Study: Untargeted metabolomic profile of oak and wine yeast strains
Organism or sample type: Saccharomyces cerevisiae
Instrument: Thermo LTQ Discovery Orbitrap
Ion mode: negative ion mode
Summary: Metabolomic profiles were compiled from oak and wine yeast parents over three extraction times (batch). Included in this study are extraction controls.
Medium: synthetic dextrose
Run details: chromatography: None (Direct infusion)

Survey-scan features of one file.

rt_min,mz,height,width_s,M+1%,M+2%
0.05,656.637,3.5e5,2,-,-
0.05,164.102,1.1e5,3,-,-
0.05,72.944,6.9e4,2,-,-
0.05,164.126,5.8e4,3,-,-
0.05,72.953,5.6e4,2,-,-
0.05,656.821,9.5e4,3,-,-
0.05,326.666,2.7e4,5,-,-
0.07,163.977,9.0e4,6,-,-
0.07,679.580,5.5e4,6,-,-
0.08,96.960,6.5e6,1,-,-
0.08,655.718,1.5e5,2,-,-
0.08,655.450,9.2e4,4,-,-
0.08,306.077,6.6e4,12,-,-
0.08,72.857,5.6e4,3,-,-
0.08,168.991,4.1e4,2,-,-
0.08,485.864,3.9e4,2,-,-
0.08,72.860,3.8e4,4,-,-
0.09,655.915,3.4e5,6,-,-
0.09,655.661,1.5e5,4,-,-
0.09,163.989,1.1e5,3,-,-
0.09,785.481,4.9e4,7,-,-
0.10,655.848,5.2e5,3,-,-
0.10,655.610,1.6e5,4,112,-
0.10,314.864,1.4e5,2,-,-
0.10,281.248,1.4e5,10,-,-
0.10,655.548,1.1e5,3,-,-
0.10,163.972,8.5e4,5,-,-
0.10,174.089,7.8e4,15,-,-
0.10,163.934,6.6e4,4,-,-
0.10,163.923,5.6e4,2,-,-
0.10,72.862,5.4e4,3,-,-
0.10,163.911,5.1e4,4,-,-
0.10,299.259,5.0e4,10,-,-
0.10,422.230,5.0e4,11,-,-
0.10,299.005,4.6e4,10,-,-
0.10,479.067,4.6e4,3,-,-
0.10,72.852,4.0e4,2,-,-
0.10,419.537,3.7e4,5,-,-
0.10,571.035,3.4e4,5,-,-
0.10,316.861,3.4e4,2,-,-
0.10,96.960,9.9e6,2,-,-
0.10,656.124,4.4e5,6,-,-
0.10,164.004,9.6e4,6,-,-
0.10,164.033,8.3e4,9,-,-
0.10,143.108,3.9e4,12,-,-
0.10,72.858,3.6e4,3,-,-
0.11,655.411,8.4e4,4,-,-
0.11,314.877,5.2e4,5,-,-
0.11,72.878,5.1e4,3,-,-
0.11,292.895,5.0e4,5,-,-
0.12,326.606,5.8e4,4,-,-
0.12,218.905,4.1e4,6,-,-
0.13,656.697,8.5e4,2,-,-
0.13,428.818,4.5e4,6,-,-
0.13,72.925,4.4e4,4,-,-
0.14,655.885,2.2e5,4,-,-
0.14,311.169,9.8e4,8,-,-
0.14,164.051,9.2e4,9,-,-
0.14,164.066,8.0e4,4,-,-
0.14,79.958,1.1e6,7,-,-
0.14,227.202,1.1e6,9,13,-
0.14,656.283,2.9e5,6,-,-
0.14,466.773,1.0e5,6,-,-
0.14,72.901,6.7e4,8,-,-
0.14,164.062,6.0e4,7,-,-
0.14,72.893,5.7e4,7,-,-
0.14,81.953,4.6e4,9,-,-
0.14,180.059,3.4e4,5,-,-
0.15,421.226,2.2e5,11,-,-
0.15,655.861,1.7e5,3,182,-
0.15,504.729,1.0e5,7,-,-
0.15,326.594,6.8e4,3,-,-
0.15,164.119,5.4e4,5,-,-
0.15,130.088,3.8e4,7,-,-
0.16,98.956,5.1e5,10,-,-
0.16,330.851,3.0e5,7,-,-
0.16,656.448,2.8e5,3,-,-
0.16,196.923,1.9e5,7,-,-
0.16,326.637,1.6e5,3,-,-
0.16,72.932,9.1e4,3,-,-
0.16,171.139,8.9e4,10,-,-
0.16,102.056,8.3e4,8,-,-
0.16,164.091,7.5e4,9,-,-
0.16,325.184,7.0e4,10,-,-
0.16,164.130,6.1e4,5,-,-
0.16,297.153,5.5e4,7,-,-
0.16,164.161,5.5e4,3,-,-
0.16,72.953,5.2e4,2,-,-
0.16,72.947,5.2e4,7,-,-
0.16,72.957,5.1e4,2,-,-
0.16,72.954,2.9e4,2,-,-
0.17,96.960,1.2e7,3,-,-
0.17,194.928,2.6e6,8,-,-
0.17,179.056,5.4e5,15,-,-
0.17,89.025,5.0e5,14,-,-
0.17,656.004,4.0e5,6,-,-
0.17,119.035,1.7e5,11,-,-
0.17,234.878,1.4e5,8,-,-
0.17,352.833,1.4e5,9,-,-
0.17,87.009,1.0e5,7,-,-
